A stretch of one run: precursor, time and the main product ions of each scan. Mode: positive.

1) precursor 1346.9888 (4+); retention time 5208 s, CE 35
1909.575 / 25
1936.842 / 39
1939.301 / 100
1953.900 / 33
1971.037 / 32
1974.619 / 15
1978.773 / 12
1991.611 / 11
1993.617 / 68
1994.467 / 10

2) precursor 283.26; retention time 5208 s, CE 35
95.055 / 9
108.953 / 10
122.924 / 5
135.099 / 15
148.941 / 6
223.161 / 7
241.117 / 9
247.179 / 35
265.241 / 100
274.134 / 7

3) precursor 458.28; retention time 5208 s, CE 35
208.790 / 8
409.380 / 12
411.204 / 6
414.489 / 17
416.863 / 12
423.234 / 100
426.302 / 14
439.204 / 11
440.203 / 48
441.473 / 15

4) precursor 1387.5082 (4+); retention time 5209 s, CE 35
1884.830 / 44
1903.785 / 69
1935.262 / 25
1963.115 / 22
1968.118 / 14
1975.227 / 48
1986.854 / 100
1991.333 / 12
1994.859 / 30
1999.646 / 15

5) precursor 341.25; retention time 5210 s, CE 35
121.115 / 2
132.911 / 3
135.164 / 4
163.167 / 5
211.075 / 2
247.041 / 3
299.157 / 5
305.359 / 7
323.324 / 100

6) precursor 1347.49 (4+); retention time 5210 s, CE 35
1846.555 / 6
1927.144 / 9
1939.150 / 17
1946.255 / 9
1958.278 / 8
1973.990 / 5
1976.498 / 10
1984.788 / 100
1987.437 / 6
1996.252 / 10

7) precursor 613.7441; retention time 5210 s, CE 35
299.336 / 18
314.064 / 23
358.412 / 58
437.137 / 56
442.491 / 31
552.457 / 100
567.281 / 51
577.178 / 39
595.368 / 85
596.400 / 93

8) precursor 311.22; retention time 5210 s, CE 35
181.122 / 2
210.971 / 3
225.171 / 4
235.027 / 2
239.196 / 2
253.243 / 7
265.282 / 3
275.167 / 15
283.154 / 3
293.131 / 100

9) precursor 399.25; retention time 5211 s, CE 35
169.130 / 13
185.235 / 14
240.950 / 17
253.204 / 25
257.088 / 41
269.098 / 22
283.152 / 20
307.279 / 12
313.251 / 21
381.319 / 100

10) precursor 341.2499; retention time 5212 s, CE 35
109.069 / 2
121.000 / 3
135.045 / 3
149.106 / 4
247.178 / 11
294.974 / 3
299.236 / 3
305.141 / 2
323.378 / 100

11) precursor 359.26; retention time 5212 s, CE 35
233.084 / 3
251.263 / 23
323.089 / 2
341.342 / 100

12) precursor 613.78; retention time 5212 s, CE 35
313.036 / 25
357.278 / 24
440.794 / 28
443.305 / 32
451.818 / 35
513.568 / 26
523.390 / 40
532.283 / 76
595.340 / 26
596.297 / 100

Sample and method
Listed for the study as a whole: food metagenome, blank sample
Instrument: LTQ-FT (Thermo Fisher Scientific)
This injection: food: Honey; organism: food metagenome
Data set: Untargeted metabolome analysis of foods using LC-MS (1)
